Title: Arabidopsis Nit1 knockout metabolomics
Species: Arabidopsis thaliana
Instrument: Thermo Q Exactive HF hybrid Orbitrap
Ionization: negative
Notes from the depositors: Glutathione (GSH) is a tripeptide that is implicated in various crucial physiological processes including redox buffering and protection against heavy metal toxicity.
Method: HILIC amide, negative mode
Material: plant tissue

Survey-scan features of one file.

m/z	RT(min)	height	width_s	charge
336.859	0.02	1.9e6	2	-
180.899	0.02	7.5e5	5	-
170.870	0.02	4.0e5	10	-
126.880	0.02	3.1e5	7	-
182.896	0.02	2.6e5	5	-
172.867	0.02	2.6e5	8	-
141.867	0.06	5.5e5	12	-
61.987	0.10	4.4e6	3	-
102.948	0.19	4.9e5	8	-
164.835	0.19	6.7e5	11	-
101.023	0.19	2.8e5	56	-
116.927	0.19	2.8e5	5	-
116.927	0.24	2.7e5	2	-
164.835	0.29	6.0e5	2	-
92.927	0.30	2.5e5	9	-
116.927	0.31	3.0e5	5	-
144.922	0.33	3.1e5	17	-
102.948	0.35	2.7e5	4	-
162.939	0.37	3.1e5	20	-
164.835	0.38	5.3e5	3	-
92.927	0.38	3.0e5	7	-
116.927	0.41	3.2e5	6	-
144.922	0.44	3.8e5	3	-
146.965	0.44	1.1e6	25	-
92.927	0.45	2.8e5	3	-
115.920	0.47	4.8e5	2	-
92.927	0.49	2.8e5	2	-
128.958	0.52	2.7e5	21	-
101.933	0.53	2.8e5	4	-
92.927	0.56	2.8e5	5	-
115.920	0.59	8.3e5	7	-
144.922	0.60	8.0e5	4	-
89.023	0.63	2.5e5	2	-
146.965	0.66	1.2e6	12	-
116.927	0.66	1.1e6	28	-
119.946	0.66	6.1e5	44	-
101.933	0.66	3.6e5	14	-
169.833	0.66	2.5e5	33	-
132.867	0.67	4.1e5	2	-
115.920	0.69	9.5e5	6	-
115.920	0.71	8.9e5	3	-
146.965	0.72	1.1e6	4	-
144.922	0.72	9.1e5	13	-
92.927	0.72	2.7e5	16	-
165.020	0.72	5.5e5	2	1
237.017	0.72	3.1e5	2	1
141.020	0.74	2.5e6	2	1
161.010	0.74	1.2e6	2	1
239.032	0.74	4.1e5	2	-
162.939	0.74	3.7e5	29	-
140.024	0.74	3.2e5	2	-
169.015	0.74	2.8e5	2	-
118.004	0.75	2.2e6	2	1
150.996	0.75	4.1e5	2	-
109.998	0.76	1.4e6	2	-
155.035	0.76	2.6e5	3	-
116.024	0.76	2.4e6	2	1
146.965	0.76	1.0e6	13	-
100.980	0.77	3.2e5	2	-
305.943	0.78	1.1e6	2	1
81.974	0.78	8.9e5	2	-
117.020	0.78	5.6e5	3	1
144.019	0.78	4.7e5	3	1
121.003	0.78	3.6e5	3	-
98.948	0.79	1.7e6	2	-
87.002	0.79	4.8e5	2	-
94.003	0.80	9.3e5	3	-
489.278	0.80	4.7e5	2	1
118.015	0.80	4.6e5	2	-
101.933	0.80	3.4e5	5	-
148.952	0.80	3.2e5	2	-
132.019	0.81	2.9e6	2	1
111.985	0.82	6.8e5	2	-
112.998	0.82	5.3e5	2	-
195.920	0.84	2.5e6	2	-
112.985	0.84	5.0e5	2	-
115.962	0.84	3.3e5	1	-
146.035	0.84	3.2e5	2	-
197.915	0.84	3.0e5	2	-
168.020	0.85	3.5e5	2	-
135.001	0.85	2.9e5	2	-
221.905	0.86	2.6e5	2	-
115.920	0.86	8.2e5	2	-
93.008	0.87	9.5e5	2	-
165.040	0.87	8.4e5	3	1
239.060	0.87	7.6e5	3	-
313.079	0.87	5.6e5	3	-
61.987	0.88	4.2e6	4	-
144.922	0.88	8.7e5	3	1
115.920	0.90	8.3e5	6	-
275.950	0.90	2.7e5	2	-
233.155	0.91	2.3e6	2	1
227.892	0.91	1.1e6	2	-
109.998	0.91	3.3e5	2	-
84.985	0.92	7.4e5	2	-
65.013	0.93	3.3e6	2	1
119.024	0.93	3.0e5	6	1
458.103	0.93	2.5e5	2	-
116.024	0.94	2.4e6	2	1
197.807	0.94	1.9e6	55	1
118.040	0.94	1.8e6	2	1
195.810	0.94	1.5e6	55	1
142.040	0.94	7.8e5	2	1
132.867	0.94	7.0e5	17	-
156.056	0.94	4.9e5	2	-
89.013	0.94	4.9e5	2	1
188.028	0.94	4.6e5	2	-
140.024	0.94	4.5e5	2	-
115.029	0.94	3.7e5	2	1
147.030	0.94	3.1e5	2	-
117.045	0.94	3.0e5	4	-
203.039	0.94	2.9e5	2	-
164.046	0.94	3.6e6	2	1
130.040	0.94	3.6e6	2	1
100.932	0.94	3.2e6	34	-
128.034	0.94	2.2e6	5	-
144.056	0.94	1.2e6	2	1
209.949	0.94	4.2e5	2	1
101.933	0.94	3.4e5	12	-
158.978	0.94	3.2e5	2	1
153.868	0.94	3.2e5	27	-
255.822	0.95	1.4e6	11	-
239.129	0.95	1.3e6	2	1
239.060	0.95	9.8e5	2	-
162.838	0.95	9.6e5	19	-
353.910	0.95	6.8e5	2	-
151.947	0.95	3.7e5	2	-
226.996	0.95	3.1e5	4	-
223.028	0.95	2.6e5	2	-
121.040	0.96	3.7e6	2	1
107.024	0.96	1.8e6	2	1
257.819	0.96	1.3e6	49	-
211.134	0.96	5.9e5	2	-
259.816	0.96	4.5e5	50	-
223.134	0.96	3.4e5	2	-
183.102	0.97	4.2e5	2	-
132.056	0.98	1.0e6	2	1
144.922	0.98	8.8e5	2	-
126.904	0.98	5.3e5	3	-
417.062	0.98	5.1e5	2	-
339.200	0.98	3.6e5	2	1
83.990	0.98	3.1e5	4	-
105.045	0.98	2.6e5	2	-
187.051	0.98	5.9e5	2	-
108.019	0.98	4.8e5	2	-
157.051	0.98	3.7e5	4	1
294.019	0.98	3.4e5	2	-
169.040	0.98	3.3e5	2	-
131.035	0.98	2.9e5	2	-
152.028	0.99	4.3e6	2	1
66.008	0.99	2.8e6	2	-
88.969	0.99	1.6e6	1	-
120.056	0.99	1.3e6	2	1
125.017	0.99	8.9e5	2	-
118.040	0.99	8.0e5	3	1
321.211	0.99	6.4e5	2	-
185.017	0.99	6.3e5	2	-
113.017	1.00	3.0e6	2	1
68.013	1.00	1.6e6	2	-
134.035	1.00	1.2e6	3	1
116.024	1.00	9.6e5	3	1
239.092	1.00	6.6e5	2	-
107.024	1.00	6.2e5	2	-
267.124	1.00	5.9e5	2	1
325.184	1.00	5.3e5	5	-
307.195	1.00	4.9e5	2	1
211.024	1.00	4.7e5	2	-
159.067	1.00	3.9e5	2	-
211.097	1.00	3.8e5	2	-
161.044	1.00	2.8e5	4	-
82.029	1.00	2.6e5	5	-
106.040	1.01	1.0e6	1	-
162.041	1.01	9.4e5	2	-
65.013	1.01	8.5e5	2	-
195.102	1.01	5.0e5	2	-
148.051	1.01	4.6e5	3	-
151.112	1.01	4.4e5	2	-
337.206	1.01	5.9e5	2	1
335.954	1.01	3.6e5	2	-
181.050	1.01	3.1e5	3	-
273.004	1.02	7.5e5	2	1
138.019	1.02	7.4e5	2	-
160.040	1.03	3.4e6	2	-
95.024	1.03	2.7e6	1	1
109.040	1.03	2.5e6	3	1
122.035	1.03	2.5e6	2	1
106.040	1.03	2.4e6	2	1
199.805	1.03	8.9e5	55	-
144.922	1.03	8.5e5	4	-
279.164	1.03	8.4e5	2	1
116.927	1.03	7.4e5	4	-
120.019	1.03	3.8e5	3	1
69.008	1.03	3.1e5	3	-
84.985	1.04	3.6e6	2	-
309.174	1.04	3.5e6	2	1
272.006	1.04	2.9e6	2	-
92.024	1.04	1.1e6	2	1
98.024	1.04	9.3e5	2	1
112.936	1.04	4.6e5	2	-
253.145	1.04	4.1e5	2	-
111.928	1.04	4.0e5	2	-
195.992	1.04	3.5e5	2	-
134.894	1.04	3.5e5	8	-
353.013	1.05	3.5e5	2	-
145.051	1.05	2.7e5	2	-
79.956	1.05	2.5e5	2	-
178.880	1.05	2.7e6	4	1
158.924	1.05	1.9e6	2	-
158.900	1.05	8.1e5	3	1
285.841	1.05	6.6e5	3	-
200.881	1.05	6.1e5	3	-
381.232	1.05	4.5e5	2	-
227.865	1.05	4.1e5	3	-
201.876	1.05	3.9e5	3	-
197.886	1.05	2.7e5	3	-
228.864	1.05	2.7e5	2	-
325.929	1.05	2.5e5	2	-
121.028	1.06	2.7e6	2	1
138.940	1.06	8.3e5	2	-
251.132	1.06	3.7e5	2	-
154.914	1.06	3.5e5	2	-
155.906	1.06	3.3e5	3	1
169.013	1.08	1.7e6	2	1
162.982	1.08	8.7e5	2	-
150.001	1.08	5.9e5	2	-
171.102	1.08	2.8e5	3	1
307.922	1.09	3.8e6	2	1
264.830	1.09	1.8e6	2	-
353.201	1.09	1.0e6	2	1
206.854	1.09	1.0e6	4	-
266.827	1.09	7.5e5	2	-
241.823	1.09	7.1e5	2	-
243.820	1.09	5.0e5	2	-
208.851	1.09	3.3e5	4	-
218.817	1.09	5.3e5	2	-
278.829	1.09	5.2e5	2	-
220.814	1.09	4.9e5	2	-
176.874	1.09	4.7e5	2	-
280.826	1.09	3.3e5	2	-
301.835	1.09	3.2e5	1	-
160.904	1.09	2.7e5	2	-
339.265	1.10	2.6e6	2	1
107.024	1.10	2.3e6	2	1
299.035	1.10	9.4e5	2	1
402.261	1.10	7.1e5	2	1
183.848	1.10	7.0e5	3	-
375.242	1.10	5.4e5	2	-
185.845	1.10	4.4e5	3	-
101.933	1.10	4.3e5	9	-
297.153	1.10	3.1e5	2	1
425.259	1.10	2.7e5	2	-
100.932	1.11	3.3e6	9	-
387.052	1.11	1.7e6	2	1
325.185	1.11	1.3e6	2	1
116.927	1.11	1.2e6	5	-
144.922	1.11	9.1e5	8	-
115.920	1.11	8.4e5	8	-
155.873	1.11	4.1e5	3	-
209.085	1.11	3.8e5	2	-
152.017	1.11	3.6e5	1	-
173.925	1.11	2.7e5	2	-
133.013	1.11	2.6e5	8	-
226.996	1.11	2.6e5	3	-
101.023	1.12	1.2e6	2	1
160.841	1.12	9.9e5	3	1
257.819	1.12	9.8e5	3	-
164.011	1.12	3.9e5	2	-
164.835	1.12	3.3e5	3	-
213.015	1.12	2.9e5	2	-
211.061	1.12	2.8e5	2	-
255.822	1.13	1.0e6	3	-
267.160	1.13	8.0e5	2	1
106.040	1.13	6.6e5	2	1
213.040	1.13	5.8e5	2	1
120.056	1.13	5.4e5	2	-
290.042	1.13	4.6e5	2	-
259.816	1.13	3.2e5	3	-
134.864	1.13	2.7e5	6	-
311.169	1.13	1.4e6	4	1
397.227	1.13	9.8e5	2	-
205.035	1.13	4.7e5	3	1
92.024	1.13	4.5e5	2	-
146.965	1.13	4.4e5	6	-
187.860	1.13	4.3e5	3	-
189.857	1.13	2.8e5	3	-
139.039	1.13	2.6e5	2	-
136.039	1.13	2.5e5	2	-
84.008	1.14	2.3e6	1	1
221.082	1.15	7.8e5	2	1
146.996	1.15	4.4e5	2	-
347.026	1.16	1.6e6	2	-
154.998	1.16	9.7e5	2	-
277.145	1.16	4.7e5	2	1
139.998	1.16	4.6e5	2	1
182.009	1.16	3.2e5	4	-
119.946	1.16	3.0e5	6	-
111.008	1.16	2.8e5	2	-
362.859	1.16	2.6e5	2	-
99.008	1.16	2.6e6	2	1
115.003	1.16	1.9e6	2	1
197.807	1.16	1.6e6	5	-
195.810	1.16	1.4e6	5	-
149.968	1.16	1.1e6	2	-
145.013	1.16	9.8e5	2	1
89.023	1.16	9.1e5	3	-
199.804	1.16	8.4e5	5	-
259.003	1.16	8.2e5	2	-
100.003	1.16	7.0e5	2	-
185.081	1.16	6.8e5	2	1
134.894	1.16	3.3e5	9	-
103.003	1.16	3.3e5	3	-
219.014	1.16	3.3e5	2	-
441.253	1.16	3.1e5	2	-
71.013	1.16	3.0e5	2	-
138.019	1.17	2.0e6	2	1
112.984	1.17	5.5e5	9	-
132.867	1.17	4.3e5	7	-
258.044	1.17	3.3e5	2	-
181.017	1.17	3.3e5	1	-
128.958	1.17	3.0e5	8	-
153.868	1.17	2.6e5	6	-
254.031	1.17	2.6e5	4	-
219.066	1.17	2.5e5	2	-
122.024	1.18	4.2e6	2	1
68.013	1.18	7.2e5	5	-
540.228	1.18	5.5e5	2	1
121.028	1.18	5.3e5	2	-
129.055	1.18	3.1e5	2	-
208.969	1.19	2.7e6	2	1
108.019	1.19	1.7e6	2	-
187.860	1.19	5.9e5	2	-
186.040	1.19	5.5e5	2	-
419.067	1.19	3.7e5	2	-
168.029	1.19	2.8e5	2	-
160.841	1.20	7.9e5	3	-
162.838	1.20	7.8e5	2	-
255.822	1.20	7.5e5	2	-
257.819	1.20	6.6e5	2	-
189.857	1.20	3.4e5	2	-
259.816	1.20	2.5e5	2	-
326.188	1.21	3.3e6	5	1
327.180	1.21	7.9e5	4	-
334.093	1.21	6.7e5	2	-
171.065	1.21	5.5e5	2	-
151.039	1.21	3.0e5	1	-
137.897	1.21	2.5e5	2	-
327.932	1.21	2.8e6	3	-
381.943	1.22	1.1e6	2	-
292.773	1.22	8.0e5	3	-
245.804	1.22	5.6e5	3	-
276.799	1.23	2.8e6	2	-
563.554	1.23	2.1e6	3	-
254.916	1.23	2.0e6	2	-
327.907	1.23	2.0e6	2	-
337.740	1.23	1.9e6	2	-
438.649	1.23	9.5e5	3	-
67.961	1.23	8.0e5	2	-
444.815	1.23	6.2e5	2	-
434.654	1.23	5.4e5	2	-
227.830	1.23	5.1e5	2	-
255.833	1.23	4.1e5	2	-
354.742	1.23	3.9e5	2	-
313.839	1.23	3.6e5	2	-
224.836	1.23	2.6e5	2	-
316.739	1.23	2.3e6	3	-
531.629	1.23	1.2e6	2	-
213.963	1.23	1.0e6	2	-
318.738	1.23	9.8e5	3	-
253.810	1.23	6.6e5	3	-
440.645	1.23	4.3e5	2	-
183.012	1.23	3.5e5	3	-
318.932	1.23	3.5e5	2	-
389.711	1.23	2.5e5	2	-
128.034	1.24	2.4e6	34	-
344.714	1.24	1.5e6	3	-
196.976	1.24	1.3e6	2	-
471.618	1.24	9.7e5	3	-
346.711	1.24	6.1e5	1	-
439.694	1.24	5.8e5	3	-
171.065	1.24	5.4e5	2	-
77.792	1.24	3.5e5	2	-
473.615	1.24	2.9e5	3	-
381.680	1.24	2.8e5	3	-
371.733	1.24	2.8e5	3	-
101.023	1.25	3.0e6	4	1
91.002	1.25	1.9e6	3	-
315.030	1.25	1.4e6	2	-
240.996	1.25	1.1e6	1	-
379.683	1.25	5.8e5	2	-
314.014	1.26	7.7e5	3	-
177.040	1.26	4.4e5	2	-
394.892	1.26	1.8e6	2	-
212.910	1.26	1.7e6	2	-
215.019	1.26	1.3e6	2	-
309.902	1.26	1.3e6	2	-
112.655	1.26	9.6e5	1	-
329.013	1.26	8.2e5	2	-
261.025	1.26	6.3e5	2	-
187.024	1.26	3.9e5	3	-
289.744	1.26	3.0e5	3	-
